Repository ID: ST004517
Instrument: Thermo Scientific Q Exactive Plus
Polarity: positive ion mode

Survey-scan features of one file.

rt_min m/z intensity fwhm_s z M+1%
11.56 574.9378 4.6e5 4 - -
11.56 583.7431 4.4e5 4 - -
11.56 690.6585 4.4e5 3 - -
11.57 552.2070 1.8e6 3 - -
11.57 557.1620 1.1e6 3 - -
11.57 606.3706 1.1e6 5 - -
11.57 623.9807 1.0e6 4 - -
11.57 623.7799 9.8e5 4 - -
11.57 632.7859 9.3e5 4 - -
11.57 615.1754 9.0e5 4 - -
11.57 553.3385 8.5e5 5 - -
11.57 632.5853 8.0e5 3 - -
11.57 562.3443 7.9e5 6 - -
11.57 614.7740 6.8e5 4 - -
11.57 623.5795 6.6e5 3 - -
11.57 361.0915 6.2e5 3 - -
11.57 632.9878 5.0e5 3 - -
11.59 504.2906 1.9e6 3 - -
11.59 659.0010 8.8e5 3 - -
11.59 650.1958 8.5e5 4 - -
11.59 641.3914 8.3e5 4 - -
11.59 641.5912 7.1e5 4 - -
11.59 650.3965 7.0e5 4 - -
11.59 668.0065 5.9e5 3 - -
11.59 641.1897 5.7e5 3 - -
11.59 649.9948 5.3e5 4 - -
11.59 641.7935 5.0e5 3 - -
11.59 620.3774 4.5e5 7 - -
11.60 667.8061 6.5e5 3 - -
11.60 676.8122 6.2e5 3 - -
11.60 676.6114 6.1e5 4 - -
11.60 685.4175 5.3e5 5 - -
11.60 685.6170 5.1e5 4 - -
11.60 694.4217 5.0e5 5 - -
11.61 526.3034 1.4e6 2 - -
11.61 453.3362 6.9e5 6 - -
11.63 618.3801 9.0e5 6 - -
11.63 647.7305 8.7e5 4 - -
11.63 601.1872 8.6e5 4 - -
11.63 589.0292 6.6e5 3 3 59
